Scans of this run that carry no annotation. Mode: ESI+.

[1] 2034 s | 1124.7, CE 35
994.6   6
995.6   7
1065.6   69
1066.6   100
1105.7   15
1106.6   25

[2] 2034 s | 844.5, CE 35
422.1   6
505.3   9
551.3   5
553.4   9
558.7   6
581.4   8
627.3   6
663.9   4
686.4   23
726.4   59
748.5   8
790.4   9
798.1   5
808.4   73
812.5   5
820.8   7
823.8   5
826.3   100

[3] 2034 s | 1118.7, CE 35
519.1   40
709.7   40
728.2   66
729.6   40
741.5   47
791.3   58
809.2   64
845.3   36
849.6   48
893.0   47
954.7   74
971.4   46
1003.8   50
1019.9   76
1046.2   62
1050.1   54
1100.2   36
1100.9   100

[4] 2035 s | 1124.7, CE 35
994.7   6
995.6   7
1038.7   4
1065.6   76
1066.6   100
1096.6   4
1105.6   16
1106.6   26

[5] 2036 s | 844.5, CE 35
356.7   6
490.4   5
505.4   6
533.2   7
553.5   9
569.4   5
659.5   6
664.3   6
677.4   6
681.7   8
686.4   35
726.3   75
754.3   5
790.0   6
800.5   7
808.4   63
825.8   15
826.4   100

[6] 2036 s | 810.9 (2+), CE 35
665.8   7
666.5   8
679.8   29
680.4   23
722.6   15
727.7   6
736.6   100
788.1   14
793.6   5
994.5   5
1065.4   6
1164.5   16
1165.5   8
1221.6   6

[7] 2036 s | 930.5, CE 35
561.2   12
562.4   12
563.3   7
621.2   53
622.3   56
623.3   100
800.1   6
912.3   4

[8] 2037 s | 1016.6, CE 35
380.3   37
580.8   36
667.5   78
711.3   63
722.0   33
760.7   52
772.3   31
804.2   27
823.6   35
843.3   37
905.8   31
913.4   93
927.6   34
933.8   82
951.3   28
953.4   100
970.3   42
972.8   28

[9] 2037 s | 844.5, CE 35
503.8   6
533.1   7
559.2   6
681.5   6
686.3   37
687.3   6
690.3   6
700.2   6
706.6   7
719.3   7
726.3   86
744.7   9
790.5   17
797.5   8
808.5   66
813.3   7
820.4   7
826.4   100

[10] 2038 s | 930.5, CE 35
561.4   11
562.5   4
563.3   8
571.8   5
607.4   12
621.2   54
622.2   51
623.2   100
625.1   5
768.4   4
898.3   10
911.4   7
912.5   7

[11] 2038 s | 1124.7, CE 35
995.6   7
1065.5   39
1066.6   100
1105.8   10
1106.7   25

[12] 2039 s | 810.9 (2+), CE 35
666.0   14
679.7   28
680.4   30
722.6   14
727.7   4
736.5   100
737.4   6
788.0   18
793.3   9
994.4   4
1065.4   8
1164.4   16
1165.5   9
1221.5   6
1222.5   5

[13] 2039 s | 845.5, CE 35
505.4   40
533.1   26
553.3   33
581.3   18
687.1   16
714.4   12
715.4   13
726.4   33
727.4   36
759.3   15
785.4   10
801.7   12
808.7   22
809.5   51
813.5   100
825.0   10
826.6   44
827.4   99

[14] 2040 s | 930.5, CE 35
484.7   7
486.2   16
540.1   10
561.3   10
562.1   6
571.4   7
591.0   12
607.4   7
621.4   40
622.3   65
623.3   100
716.7   6
732.4   7
785.3   9
867.2   11
894.4   9
898.3   23
911.5   11

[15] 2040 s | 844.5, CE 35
464.6   6
505.3   5
553.3   8
686.3   36
726.3   66
790.3   6
798.5   4
808.3   66
825.8   13
826.4   100

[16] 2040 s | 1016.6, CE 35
503.6   27
661.3   36
689.0   15
719.3   30
731.1   10
752.9   11
843.5   28
855.6   19
897.6   10
914.0   13
933.4   100
970.1   22
972.4   23
998.6   35

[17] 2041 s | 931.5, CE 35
485.0   19
489.2   22
519.2   100
519.8   23
594.2   49
603.4   22
606.0   43
607.6   41
609.6   19
622.4   32
623.4   61
624.3   50
626.2   21
679.3   22
769.4   67
888.8   26
899.5   77
913.4   30

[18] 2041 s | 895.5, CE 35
553.3   11
571.3   100
715.3   4
723.5   4
733.3   84
735.4   18
797.5   5
809.4   4
877.4   10

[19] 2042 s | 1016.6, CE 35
321.5   14
537.0   31
622.5   8
637.5   10
661.3   29
687.3   13
692.1   37
767.7   43
836.3   13
854.7   54
933.4   17
953.2   50
958.5   14
970.2   6
980.7   63
989.5   37
996.0   13
999.3   100

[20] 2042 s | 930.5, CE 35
487.2   10
519.3   11
533.6   13
568.1   11
573.3   12
607.3   20
621.3   56
622.5   25
623.4   100
769.1   14
786.2   12
799.4   12
856.1   39
870.1   12
893.5   12
898.2   19
911.3   11
912.1   20

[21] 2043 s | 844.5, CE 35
373.3   5
519.2   5
553.3   11
581.1   4
686.2   51
726.3   92
790.3   8
808.4   86
813.4   4
825.9   21
826.5   100

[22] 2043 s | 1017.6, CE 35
347.2   23
349.4   16
493.4   18
515.2   16
519.3   49
641.1   20
677.2   12
695.0   48
725.2   21
729.1   40
765.6   17
837.4   30
841.5   16
856.4   20
919.5   11
933.3   100
937.5   12
954.2   23

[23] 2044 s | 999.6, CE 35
377.3   40
486.8   26
537.4   27
542.6   44
543.3   28
595.6   34
611.3   46
644.5   27
713.4   32
819.3   40
822.4   32
836.7   49
841.6   44
868.5   32
931.2   69
936.2   56
981.4   48
983.6   100

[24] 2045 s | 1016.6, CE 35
347.0   18
475.2   16
505.1   36
558.3   21
644.5   17
661.5   14
712.6   8
803.3   10
825.6   11
826.6   27
840.3   100
853.6   11
930.2   10
953.8   5
998.2   15
999.4   7

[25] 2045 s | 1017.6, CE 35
517.4   5
560.2   8
568.9   8
618.5   6
661.1   14
662.1   6
695.5   33
725.3   21
729.3   14
767.8   9
855.4   12
889.6   10
933.6   100
934.2   12
936.5   7
959.1   12
971.4   7
999.4   15

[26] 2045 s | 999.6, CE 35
292.4   16
519.2   22
567.5   29
619.0   14
644.5   32
675.4   25
689.3   15
801.5   18
803.4   15
819.3   18
822.2   15
837.7   17
853.8   30
890.6   16
939.5   40
941.3   24
953.4   17
981.2   100

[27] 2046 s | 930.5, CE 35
457.9   27
558.8   19
563.3   26
582.2   19
591.4   19
621.3   29
622.3   19
623.3   100
666.5   21
676.1   23
732.3   20
767.5   25
785.4   23
799.4   40
847.8   20
894.4   29
898.1   86
912.3   51

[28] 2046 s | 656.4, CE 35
193.2   5
353.2   8
382.6   5
494.9   9
511.3   10
532.5   8
596.2   6
607.5   10
620.7   10
624.5   17
625.3   4
638.3   100

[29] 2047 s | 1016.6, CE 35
533.2   14
593.3   85
624.6   26
678.0   17
696.6   43
709.3   100
737.5   77
774.4   25
836.3   21
854.3   46
895.8   24
927.6   27
986.4   18
998.4   29
999.5   10

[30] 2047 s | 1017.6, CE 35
305.3   6
362.5   8
413.3   22
475.4   10
499.0   7
560.4   10
645.3   6
695.3   17
731.0   6
805.6   10
829.9   6
843.5   9
885.6   13
933.5   100
973.5   6
984.8   7
999.8   7
1002.1   28

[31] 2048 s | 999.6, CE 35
350.4   76
524.5   39
543.0   62
594.2   49
601.5   46
715.5   39
770.9   62
837.3   58
859.5   51
868.3   40
914.4   45
917.7   50
936.3   89
939.6   43
940.6   100
941.5   72
949.5   45
970.5   53

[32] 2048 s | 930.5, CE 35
525.3   20
533.2   17
561.5   22
589.1   21
591.3   27
621.1   34
622.3   23
623.3   100
638.2   19
667.2   26
767.3   17
768.5   32
769.3   18
800.0   20
856.2   41
897.8   46
911.7   21
912.4   18

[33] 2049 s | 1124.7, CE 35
994.6   6
995.6   7
1038.6   4
1065.7   79
1066.6   100
1105.7   18
1106.7   25

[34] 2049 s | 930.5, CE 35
589.2   17
591.3   14
621.2   53
622.4   42
623.3   100
667.3   20
742.3   14
769.6   8
818.7   9
841.8   15
842.9   8
849.1   14
884.2   9
886.6   8
891.5   10
898.0   46
911.5   22
912.4   15

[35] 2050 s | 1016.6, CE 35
297.3   17
533.5   49
641.2   18
660.2   37
772.5   37
798.0   49
836.9   75
853.7   43
904.7   61
916.6   55
927.1   100
931.2   37
953.2   33

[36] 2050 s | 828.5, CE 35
331.2   49
391.1   36
425.1   16
464.2   41
464.8   37
473.1   26
503.3   30
505.3   25
537.4   16
567.1   100
667.9   17
718.1   22
730.3   15
735.3   38
765.2   25
795.8   16
797.1   15
810.4   16

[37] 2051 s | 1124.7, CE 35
995.7   6
1065.6   34
1066.6   100
1105.8   9
1106.7   27

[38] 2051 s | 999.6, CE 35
343.2   30
349.1   25
519.8   29
543.0   35
570.9   18
639.5   21
743.2   18
773.0   19
808.7   20
819.3   22
827.2   18
931.2   70
936.2   30
941.5   36
956.3   23
966.7   48
981.5   41
983.9   100

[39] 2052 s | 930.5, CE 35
464.9   8
537.3   11
561.1   7
562.1   12
563.1   18
589.2   24
590.3   14
591.1   31
621.3   73
622.2   46
623.2   100
667.3   12
704.1   9
752.3   7
856.4   7
893.5   7
897.9   90
911.6   12

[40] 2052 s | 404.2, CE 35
365.2   18
386.3   14
387.1   100

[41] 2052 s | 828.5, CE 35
309.4   9
331.3   21
391.0   8
464.2   24
465.0   13
473.2   21
505.3   19
511.2   8
552.9   12
567.2   100
586.2   18
683.6   7
735.4   16
736.7   7
747.1   29
765.4   18
796.8   10
810.3   16

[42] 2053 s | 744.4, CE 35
321.4   20
399.3   22
417.6   20
425.6   64
437.2   51
529.6   31
547.0   47
602.5   27
607.3   20
608.3   41
618.0   29
628.4   20
656.5   44
674.5   33
685.4   80
708.9   100
712.2   31
726.1   39

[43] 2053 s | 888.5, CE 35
356.4   55
476.3   51
505.2   35
553.3   36
563.6   37
578.5   100
596.1   36
612.5   36
657.5   30
678.4   31
726.4   32
727.4   36
736.3   36
755.5   48
775.8   29
810.5   32
852.1   49
870.6   92

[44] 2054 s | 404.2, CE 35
387.0   100

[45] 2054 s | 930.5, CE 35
519.8   5
561.3   16
562.5   12
563.3   13
589.2   23
590.1   13
591.4   37
621.3   84
622.2   68
623.2   100
667.3   6
768.5   7
771.3   5
784.4   4
799.8   4
832.2   7
897.9   61
898.6   5

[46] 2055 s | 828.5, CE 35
294.2   9
331.3   14
464.6   15
473.2   11
477.5   12
505.3   66
553.5   30
565.3   25
567.3   100
581.4   9
712.9   10
745.0   22
747.2   9
753.5   12
765.3   11
802.0   10
809.8   9
813.9   10

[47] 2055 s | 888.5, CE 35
476.4   44
518.1   22
528.5   46
567.4   100
568.3   85
604.0   22
713.4   27
714.8   35
724.1   28
731.5   27
798.7   47
828.1   25
842.0   37
850.2   64
852.4   48
857.9   32
869.5   35
870.6   48

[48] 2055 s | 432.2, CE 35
267.0   7
281.1   11
369.1   6
387.0   100

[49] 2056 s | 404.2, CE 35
387.0   100

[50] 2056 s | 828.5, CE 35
331.0   20
455.3   16
464.5   38
473.1   27
505.2   63
537.6   16
539.0   15
559.2   19
565.3   16
567.3   100
584.9   15
615.4   14
653.2   18
732.2   15
756.0   36
778.6   15
810.2   73
811.5   30

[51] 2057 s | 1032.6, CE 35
371.1   45
536.4   73
622.4   45
852.4   33
858.1   42
869.8   81
871.3   52
923.5   45
954.4   23
957.5   100
969.5   22
1014.6   86

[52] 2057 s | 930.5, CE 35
561.2   11
562.3   11
563.4   14
589.3   22
590.3   16
591.3   22
621.2   94
622.3   87
623.3   100
768.7   5
814.2   4
832.4   5
897.3   11
898.1   67
912.0   4

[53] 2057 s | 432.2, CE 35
281.1   9
369.2   6
387.0   100

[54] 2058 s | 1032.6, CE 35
513.7   16
603.0   11
695.3   26
725.4   17
740.9   100
788.3   35
806.4   26
868.5   28
869.8   35
870.6   48
895.5   12
941.6   12
989.7   64
1000.7   27

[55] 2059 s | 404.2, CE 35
365.1   7
386.9   100
387.7   5

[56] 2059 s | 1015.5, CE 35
293.0   22
331.3   44
457.0   38
528.3   25
570.3   36
636.9   24
639.3   32
654.2   39
655.6   32
730.1   62
798.5   35
833.0   31
839.1   28
843.3   27
884.5   23
952.4   100
969.7   24
979.5   31

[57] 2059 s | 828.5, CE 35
473.2   31
501.2   35
505.2   100
523.2   33
565.0   69
567.5   76
601.2   30
647.7   58
654.2   38
665.4   30
667.4   57
676.5   36
694.5   49
730.6   39
739.4   33
753.1   93
767.8   42
810.4   75

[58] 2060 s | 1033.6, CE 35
361.5   34
437.4   40
530.2   38
547.1   43
579.6   30
597.0   40
599.5   87
653.2   35
673.3   80
695.2   51
727.3   100
741.4   64
871.3   58
898.4   74
933.8   84
997.2   48
1015.4   64
1019.7   33

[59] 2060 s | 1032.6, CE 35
331.0   40
385.2   14
523.5   50
616.1   21
629.3   32
691.7   100
695.6   29
723.5   30
741.1   66
790.5   48
802.4   38
849.6   11
870.5   79
881.4   61
937.3   62
965.6   62
994.5   32
1014.3   56

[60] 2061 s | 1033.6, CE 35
526.3   71
695.5   72
697.4   24
741.1   31
755.5   30
833.3   29
837.4   26
853.3   100
853.9   31
859.5   29
870.4   75
905.3   46
913.4   24
920.2   29
951.9   47
969.7   24
1001.6   25
1015.2   36

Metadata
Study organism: Arabidopsis thaliana
MS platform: LTQ-FT (Thermo Fisher Scientific)
Run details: organism: Arabidopsis thaliana; genotype: wild-type; isolate: KDRI2022_SE20_AT0001
Title: Arabidopsis thaliana leaf metabolite analysis for a software test
